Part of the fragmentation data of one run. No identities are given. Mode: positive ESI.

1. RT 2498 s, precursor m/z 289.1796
'271.1815' '100', '106.0935' '42', '229.2101' '32', '191.2254' '16', '272.1987' '15', '187.0234' '13', '109.0278' '13', '247.1265' '13', '244.1884' '13', '228.1180' '11',
'215.2624' '11', '179.1366' '11', '135.1303' '9', '205.1337' '9'

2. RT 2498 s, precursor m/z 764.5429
'184.0732' '100', '198.9738' '53', '185.0771' '15', '456.9490' '5', '583.1533' '5', '264.7196' '5', '266.8040' '5', '535.5892' '5', '140.1076' '4', '419.4174' '4',
'362.2364' '4'

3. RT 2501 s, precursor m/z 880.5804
'575.4988' '100', '793.5219' '35', '623.5914' '15', '862.6788' '11', '621.5345' '7', '695.6708' '7', '863.5508' '6', '258.0797' '5', '844.6443' '5', '779.5706' '5',
'822.6184' '5', '835.4144' '4', '286.9745' '4'

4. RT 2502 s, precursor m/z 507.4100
'462.4096' '100', '489.4419' '93', '448.4527' '23', '155.1625' '20', '490.4583' '18', '225.2061' '16', '195.1470' '16', '461.3569' '15', '156.2021' '13', '447.3785' '12',
'444.4064' '11', '449.4245' '11', '491.1971' '10', '253.0579' '10'

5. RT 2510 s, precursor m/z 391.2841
'149.0075' '100', '279.1545' '100', '113.1024' '35', '166.9972' '21', '261.0526' '17', '373.3243' '9'

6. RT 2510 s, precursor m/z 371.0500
'195.0359' '100', '116.9681' '15', '329.0076' '11', '310.9970' '10', '268.9498' '9', '371.0547' '7', '353.0438' '4'

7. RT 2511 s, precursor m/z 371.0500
'328.9896' '100', '259.1351' '27', '353.0060' '24', '195.0117' '23', '355.0654' '22', '295.0576' '11', '311.0753' '10', '129.0217' '8', '147.0066' '8', '268.7982' '6',
'241.1282' '5'

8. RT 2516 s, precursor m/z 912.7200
'649.5439' '100', '894.8110' '22', '825.6655' '13', '727.6741' '12', '652.6550' '12', '792.6340' '11', '853.4575' '10', '895.7477' '9', '791.6722' '8', '849.5583' '6',
'827.5853' '6', '650.5032' '6', '894.1449' '5', '852.6096' '5'

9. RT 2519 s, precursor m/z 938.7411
'920.7017' '100', '792.5150' '33', '856.5270' '26', '851.5945' '24', '921.6223' '22', '875.7974' '19', '784.4210' '19', '878.4641' '18', '756.0160' '18', '902.2460' '16',
'777.3801' '16', '577.4344' '16', '821.5403' '15', '908.7053' '14'

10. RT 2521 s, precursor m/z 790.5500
'605.5668' '100', '649.5554' '13', '198.8811' '6'

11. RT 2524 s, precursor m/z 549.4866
'549.4799' '100', '313.2592' '36', '237.1700' '26', '239.1751' '16', '531.5438' '15', '219.1127' '11', '135.1439' '6', '123.0679' '4', '293.1535' '3', '137.0513' '3',
'532.4778' '3', '149.0677' '3', '461.0971' '3', '489.2324' '2'

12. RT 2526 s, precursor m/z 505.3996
'460.4940' '100', '487.5318' '91', '343.1475' '38', '283.0710' '30', '320.9019' '25', '489.2156' '25', '165.1046' '23', '488.4648' '20', '449.1222' '20', '407.4638' '20',
'154.0731' '19', '429.5106' '19', '454.5425' '16', '459.7360' '15'

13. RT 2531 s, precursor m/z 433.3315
'289.0431' '100', '275.0880' '94', '141.0412' '56', '127.0413' '44', '320.8637' '32', '148.9305' '31', '322.8499' '23', '293.1098' '19', '307.1713' '17', '99.1313' '14',
'415.3049' '9'

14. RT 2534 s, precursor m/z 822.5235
'804.5801' '100', '623.5266' '90', '575.6122' '23', '627.5404' '14', '184.0218' '12', '637.6006' '12', '496.3728' '11', '650.5035' '11', '367.2761' '9', '763.6252' '8',
'721.5291' '7', '681.5259' '6', '759.5237' '6', '805.5686' '6'

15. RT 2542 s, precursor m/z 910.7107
'791.4943' '100', '892.5925' '50', '893.7444' '34', '651.6127' '27', '650.5878' '27', '725.5750' '24', '792.5938' '22', '598.2057' '17', '439.3036' '16', '812.2410' '16',
'427.9485' '15', '531.4269' '13', '816.6477' '13', '763.6326' '13'

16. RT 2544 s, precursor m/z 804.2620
'184.0729' '100', '355.0696' '28', '447.3369' '14', '359.0269' '12', '185.0770' '10', '385.2743' '10', '299.0629' '8', '386.2719' '8', '281.0500' '8', '149.0455' '7',
'243.8186' '6', '399.4228' '6', '244.7506' '6', '373.3040' '6'

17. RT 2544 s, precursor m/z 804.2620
'503.1214' '100', '741.1592' '68', '371.1077' '60', '445.1523' '60', '429.1137' '58', '281.0430' '47', '355.1456' '38', '519.1701' '20', '297.1782' '16', '785.5795' '14',
'341.0318' '13', '619.5631' '11', '267.0457' '10', '786.6477' '9'

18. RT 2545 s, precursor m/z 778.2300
'743.1879' '100', '505.1844' '39', '742.5258' '20', '447.1043' '18', '431.1180' '15', '371.0775' '14', '280.9964' '13', '503.1484' '12', '373.1439' '11', '429.1167' '11',
'355.0290' '10', '521.2139' '10', '504.2174' '10', '446.2159' '9'

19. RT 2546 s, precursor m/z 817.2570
'600.5415' '100', '601.5140' '56', '599.5741' '20', '633.6891' '14', '645.5585' '5', '800.5656' '4'

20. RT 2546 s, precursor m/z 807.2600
'744.1941' '100', '506.1256' '66', '505.1349' '55', '665.6477' '42', '504.1499' '35', '432.0820' '31', '431.1202' '29', '372.1114' '27', '448.0995' '25', '666.6245' '25',
'373.0372' '24', '430.1060' '24', '447.1299' '23', '283.1066' '21'

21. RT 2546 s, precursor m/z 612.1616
'355.0695' '100', '299.0616' '64', '357.0674' '56', '223.0637' '53', '281.0511' '52', '285.0096' '29', '356.0701' '19', '287.0061' '19', '221.0840' '18', '225.0432' '18',
'149.0444' '17', '286.0088' '9', '402.9838' '9', '301.0594' '8'

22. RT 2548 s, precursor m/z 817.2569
'184.0730' '100', '198.9739' '38', '313.2734' '31', '600.5032' '28', '314.2764' '14', '599.5131' '10', '185.0767' '9', '195.0037' '8', '109.1004' '7', '447.3488' '7',
'647.2654' '6', '237.9788' '6', '186.0807' '6', '384.6653' '6'

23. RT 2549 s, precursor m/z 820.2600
'647.5441' '100', '648.5618' '55', '625.6310' '33', '194.9398' '9', '626.6851' '6', '575.5457' '5', '184.0571' '5', '649.5769' '5', '601.5312' '4', '635.6432' '4'

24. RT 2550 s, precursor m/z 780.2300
'745.0796' '100', '507.1682' '17', '505.1747' '16', '506.2234' '12', '373.0833' '11', '433.1567' '11', '447.0674' '11', '431.1070' '10', '283.0874' '9', '639.6309' '8',
'743.5911' '8', '762.7491' '7', '449.1300' '7', '504.2050' '7'

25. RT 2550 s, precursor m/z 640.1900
'355.0695' '100', '299.0612' '79', '281.0502' '55', '223.0630' '46', '285.0095' '19', '225.0433' '11', '187.8637' '6', '261.0831' '6', '375.7675' '6', '456.5266' '6',
'441.0665' '5', '125.9941' '5', '570.0939' '5', '311.1477' '5'

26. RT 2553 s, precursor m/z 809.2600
'746.0812' '100', '623.5244' '52', '624.5825' '49', '506.1120' '36', '184.0035' '32', '508.1049' '29', '507.1116' '25', '432.0695' '24', '505.1280' '22', '373.0682' '22',
'448.1057' '21', '283.0213' '19', '374.0688' '18', '637.5378' '18'

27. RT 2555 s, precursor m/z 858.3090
'673.5947' '100', '771.6517' '35', '652.5226' '18', '840.7195' '15', '770.7479' '13', '839.8350' '11', '598.0052' '10', '760.8087' '8', '666.4817' '8', '798.6411' '8',
'822.6031' '7', '655.6747' '7', '651.6916' '7', '184.0506' '6'

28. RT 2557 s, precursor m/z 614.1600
'597.1744' '100', '596.5199' '25', '298.9998' '18', '357.0928' '14', '297.1066' '12', '281.0047' '11', '373.0408' '10', '282.9888' '9', '595.4307' '8', '371.1635' '6',
'355.0376' '5', '356.0804' '5', '282.0100' '4'

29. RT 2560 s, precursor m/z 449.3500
'290.1675' '100', '291.1589' '94', '141.0814' '85', '142.1193' '59', '289.1715' '38', '85.0798' '25', '99.0905' '24', '308.2375' '20', '309.1816' '20', '143.1435' '16',
'431.3687' '6', '307.2109' '4'

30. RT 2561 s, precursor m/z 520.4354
'475.3919' '100', '502.5019' '64', '504.1844' '59', '503.3247' '46', '282.0509' '30', '447.4339' '23', '457.4196' '20', '419.2550' '19', '511.9824' '17', '460.3707' '13',
'281.0584' '12', '169.0867' '12', '462.3882' '10', '264.2330' '10'

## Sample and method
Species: Mus musculus
Mass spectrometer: LTQ Orbitrap Velos
Time: 4 days
Material: lung
Method: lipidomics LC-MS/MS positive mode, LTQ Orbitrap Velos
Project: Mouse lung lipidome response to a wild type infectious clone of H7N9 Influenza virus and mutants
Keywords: omics, lipidomics, H7N9
